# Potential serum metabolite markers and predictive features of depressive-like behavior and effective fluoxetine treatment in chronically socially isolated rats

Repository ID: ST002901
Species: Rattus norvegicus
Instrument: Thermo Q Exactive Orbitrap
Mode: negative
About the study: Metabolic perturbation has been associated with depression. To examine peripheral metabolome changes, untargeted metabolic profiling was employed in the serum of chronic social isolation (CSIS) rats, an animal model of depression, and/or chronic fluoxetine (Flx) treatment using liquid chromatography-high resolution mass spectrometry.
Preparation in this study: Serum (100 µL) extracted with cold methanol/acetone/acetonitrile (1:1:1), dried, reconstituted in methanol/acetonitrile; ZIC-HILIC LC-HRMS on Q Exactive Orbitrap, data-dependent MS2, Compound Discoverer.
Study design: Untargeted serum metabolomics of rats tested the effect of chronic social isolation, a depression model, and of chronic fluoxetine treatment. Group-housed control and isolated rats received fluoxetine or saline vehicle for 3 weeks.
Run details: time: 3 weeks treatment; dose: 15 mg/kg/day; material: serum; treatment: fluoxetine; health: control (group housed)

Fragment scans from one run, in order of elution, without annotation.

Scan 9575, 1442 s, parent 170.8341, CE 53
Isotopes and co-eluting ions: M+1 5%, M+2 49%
170.8346 [1000], 124.9096 [114], 112.7555 [107], 162.2959 [107], 124.8733 [103]
138.2677 [103], 85.4015 [96], 61.2203 [88]

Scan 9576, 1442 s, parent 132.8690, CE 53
132.8692 [1000], 88.0035 [103], 63.1338 [92], 78.6782 [85], 73.6589 [83]
63.3668 [82], 56.4512 [81]

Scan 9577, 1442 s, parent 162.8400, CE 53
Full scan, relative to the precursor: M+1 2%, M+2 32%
162.8404 [1000], 132.2139 [330], 101.0632 [326], 76.7308 [308], 97.7720 [277]
71.1969 [252]

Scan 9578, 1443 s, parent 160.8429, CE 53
160.8432 [1000], 126.2589 [244], 124.2302 [230], 117.0966 [219], 121.6757 [216]
60.7598 [209], 56.5659 [193]

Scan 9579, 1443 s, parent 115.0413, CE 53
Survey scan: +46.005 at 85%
79.2261 [1000], 82.2408 [896], 91.9761 [866], 92.1368 [813], 75.9683 [795]

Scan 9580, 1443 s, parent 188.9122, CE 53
87.0095 [1000], 144.9599 [599], 70.9964 [592], 186.9959 [520]

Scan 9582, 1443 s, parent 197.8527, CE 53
61.9883 [1000], 128.0172 [181], 106.8721 [176], 91.1194 [161]

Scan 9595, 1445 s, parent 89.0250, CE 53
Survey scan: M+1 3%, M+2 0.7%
89.0250 [1000], 71.0138 [30], 87.0093 [21]

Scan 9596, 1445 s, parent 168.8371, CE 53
168.8378 [1000], 115.7112 [183], 56.4600 [178], 119.4027 [177], 85.1788 [169]
140.1073 [164], 67.8115 [163], 68.8877 [163], 120.5367 [153], 117.7748 [153]

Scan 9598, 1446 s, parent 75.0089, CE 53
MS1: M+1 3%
75.0088 [1000], 72.8377 [95], 66.6815 [94], 64.3879 [91], 59.8585 [89]
61.5107 [86]

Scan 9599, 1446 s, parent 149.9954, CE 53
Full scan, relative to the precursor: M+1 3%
62.6490 [1000], 97.9024 [997], 92.6387 [958], 50.7883 [918]

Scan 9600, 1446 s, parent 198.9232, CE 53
116.4947 [1000], 67.1013 [998], 87.5477 [927], 82.6418 [834]

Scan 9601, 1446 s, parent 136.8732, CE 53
93.0355 [1000], 129.4438 [238], 57.3117 [210], 110.6281 [205], 99.9022 [199]
74.8349 [191], 70.2264 [168]

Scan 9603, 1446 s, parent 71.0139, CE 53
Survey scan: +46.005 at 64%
71.0139 [1000], 52.8415 [368]

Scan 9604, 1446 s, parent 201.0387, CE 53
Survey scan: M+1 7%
89.0252 [1000], 78.0593 [333], 168.8788 [324], 61.0828 [279]

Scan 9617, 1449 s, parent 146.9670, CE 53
61.9883 [1000], 87.9261 [85], 102.9501 [77], 109.0295 [49], 89.0252 [43]
54.0409 [36]

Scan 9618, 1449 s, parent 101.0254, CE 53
62.9712 [1000], 80.9082 [960], 62.3118 [820], 51.8330 [813]

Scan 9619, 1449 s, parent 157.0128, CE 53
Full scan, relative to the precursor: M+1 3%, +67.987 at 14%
89.0250 [1000], 111.3382 [176], 85.3979 [165], 52.9987 [162], 67.2475 [150]
65.2980 [149], 61.2703 [142]

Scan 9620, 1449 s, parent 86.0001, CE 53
86.0002 [1000], 62.8039 [437], 77.8795 [414], 56.4702 [372]

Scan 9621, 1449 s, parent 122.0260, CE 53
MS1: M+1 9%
94.0309 [1000], 122.0262 [651], 61.9881 [572], 51.0090 [317]

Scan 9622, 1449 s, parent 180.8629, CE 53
2454.9543 [1000], 1946.2107 [945], 2176.5549 [881], 714.3077 [800], 835.9648 [779]
726.4856 [673], 467.0437 [654], 301.9380 [539]

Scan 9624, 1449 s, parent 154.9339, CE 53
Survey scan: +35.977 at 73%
65.9229 [1000], 50.6973 [934], 79.1689 [910], 53.3786 [881], 64.6345 [875]

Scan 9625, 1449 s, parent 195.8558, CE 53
61.9882 [1000], 57.9755 [547], 184.0164 [229], 130.0529 [197], 91.9737 [192]
101.9996 [179], 131.0053 [178], 102.0064 [174]

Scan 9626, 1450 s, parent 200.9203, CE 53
89.0253 [1000], 176.9742 [249], 54.0716 [209], 58.9537 [187]

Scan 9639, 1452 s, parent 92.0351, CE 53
92.0353 [1000], 75.5541 [58], 53.3945 [52]

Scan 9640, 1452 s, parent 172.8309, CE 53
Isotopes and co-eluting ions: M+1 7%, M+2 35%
172.8311 [1000], 157.2045 [116], 88.0159 [98], 89.4683 [96], 87.6029 [95]
60.3550 [93]

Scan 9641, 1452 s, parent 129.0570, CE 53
84.9436 [1000], 112.5072 [937], 85.0301 [830], 81.4929 [815], 114.8822 [759]
57.2488 [755], 51.8006 [753], 66.7162 [740], 85.5365 [718], 72.2407 [692]

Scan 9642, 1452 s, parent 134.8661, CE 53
134.8668 [1000], 95.7324 [87], 78.6738 [83], 70.9043 [82], 59.5772 [81]
110.7026 [81], 68.9031 [66]

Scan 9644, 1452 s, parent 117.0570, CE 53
71.0502 [1000], 62.0114 [975], 62.0148 [870]

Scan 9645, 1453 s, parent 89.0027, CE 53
71.0139 [1000], 87.0094 [797]

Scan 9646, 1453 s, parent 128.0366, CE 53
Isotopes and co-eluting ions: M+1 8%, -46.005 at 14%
128.0369 [1000], 66.0448 [502], 79.7129 [490], 111.7000 [430]

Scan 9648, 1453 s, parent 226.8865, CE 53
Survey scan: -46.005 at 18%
190.9101 [1000], 91.9763 [897], 87.0090 [836], 109.2622 [682], 68.2717 [621]
107.7566 [592], 70.1608 [591], 75.1398 [534], 67.4472 [533], 117.7892 [522]

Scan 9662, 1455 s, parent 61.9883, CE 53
61.9882 [1000]

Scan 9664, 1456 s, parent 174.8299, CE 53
174.8294 [1000], 146.9625 [763], 118.9676 [708], 90.9719 [386], 65.8856 [141]

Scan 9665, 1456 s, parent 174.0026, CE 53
61.9882 [1000], 120.3721 [109], 94.6352 [105], 52.9035 [96], 50.9202 [82]

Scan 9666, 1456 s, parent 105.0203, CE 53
69.6542 [1000], 85.9636 [827]

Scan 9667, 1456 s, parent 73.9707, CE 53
71.9207 [1000], 67.0034 [760]

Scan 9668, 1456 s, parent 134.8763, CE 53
118.9020 [1000], 54.3393 [854], 56.2283 [846]

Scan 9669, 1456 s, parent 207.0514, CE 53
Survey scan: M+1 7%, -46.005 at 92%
144.1365 [1000], 66.0425 [855], 55.0833 [833], 54.8921 [798]

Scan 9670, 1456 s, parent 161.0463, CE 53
91.9744 [1000], 97.9426 [946], 94.3075 [892], 79.7156 [811], 60.3847 [772]
51.3631 [766], 90.7665 [766], 56.2099 [749]

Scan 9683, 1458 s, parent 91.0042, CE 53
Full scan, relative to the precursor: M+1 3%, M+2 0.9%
84.4890 [1000], 54.8458 [956], 57.5938 [935], 50.4226 [934], 68.7600 [860]
51.1991 [763]

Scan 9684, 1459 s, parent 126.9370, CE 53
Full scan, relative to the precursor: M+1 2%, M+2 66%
82.9466 [1000], 95.8143 [139], 71.5434 [136], 104.5485 [134], 52.7955 [133]

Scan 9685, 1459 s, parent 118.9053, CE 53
111.9094 [1000], 67.9863 [959], 64.3110 [878], 72.8596 [843]

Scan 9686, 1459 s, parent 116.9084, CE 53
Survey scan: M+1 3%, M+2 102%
99.9265 [1000], 73.0295 [757], 58.0262 [551]

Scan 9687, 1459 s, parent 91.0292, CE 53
91.0296 [1000], 64.6263 [321], 88.0510 [298], 51.9917 [276], 56.7501 [247]

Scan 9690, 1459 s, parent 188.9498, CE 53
87.0094 [1000], 73.8875 [720], 128.1489 [652], 128.8802 [620], 64.9171 [545]

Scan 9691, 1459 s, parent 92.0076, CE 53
62.0881 [1000], 72.8840 [866], 71.0190 [830]

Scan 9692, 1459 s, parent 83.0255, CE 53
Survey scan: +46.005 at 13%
83.0254 [1000], 81.9507 [431]

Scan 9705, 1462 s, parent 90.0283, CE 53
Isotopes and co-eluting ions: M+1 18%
90.0285 [1000], 59.4308 [57], 87.1127 [47]

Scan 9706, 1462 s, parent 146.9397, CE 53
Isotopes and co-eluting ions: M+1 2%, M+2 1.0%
61.9883 [1000], 58.9589 [76], 144.2536 [70], 117.4879 [66], 59.4677 [64]
51.0897 [57]

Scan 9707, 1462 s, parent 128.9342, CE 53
84.9434 [1000], 64.6807 [539], 80.7109 [495], 63.4456 [490], 54.4456 [469]
52.3284 [458], 62.1185 [445], 60.6889 [407]

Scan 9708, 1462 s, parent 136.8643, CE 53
93.0354 [1000], 136.8636 [734], 100.8694 [261], 129.4459 [250], 59.6641 [247]
88.2378 [225], 65.5398 [224], 58.6603 [222], 82.7986 [221], 69.4436 [220]

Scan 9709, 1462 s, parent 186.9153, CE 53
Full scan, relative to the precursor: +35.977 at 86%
87.0095 [1000], 115.0222 [622], 183.4497 [530], 80.6093 [472], 52.4180 [458]
105.8284 [450], 52.9110 [432], 56.1404 [427], 56.1808 [397], 51.5677 [350]

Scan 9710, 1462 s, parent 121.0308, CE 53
121.0311 [1000], 64.7481 [222], 75.0455 [191]

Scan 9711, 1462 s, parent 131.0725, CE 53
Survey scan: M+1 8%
85.0668 [1000], 131.0723 [714], 61.0186 [648], 126.0383 [632]

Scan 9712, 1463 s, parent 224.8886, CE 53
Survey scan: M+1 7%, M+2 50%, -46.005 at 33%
87.0096 [1000], 107.1151 [793], 144.9927 [792], 59.4129 [754], 143.4187 [708]
73.2289 [694], 54.1838 [672], 61.8082 [595], 60.2496 [587], 66.6278 [553]

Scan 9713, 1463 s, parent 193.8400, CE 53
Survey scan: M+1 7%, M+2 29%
57.9754 [1000], 120.0825 [201], 75.4718 [154], 58.3298 [134]

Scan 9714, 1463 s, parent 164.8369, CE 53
91.9760 [1000], 83.8796 [848], 77.7999 [827], 66.1293 [792]

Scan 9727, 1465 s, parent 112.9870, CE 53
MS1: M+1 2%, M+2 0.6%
68.9958 [1000], 80.7292 [103], 71.5014 [99], 60.8381 [84], 60.2027 [81]
50.0108 [73], 62.9370 [70]

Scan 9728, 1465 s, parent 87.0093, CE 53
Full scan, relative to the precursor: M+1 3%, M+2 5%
87.0094 [1000]
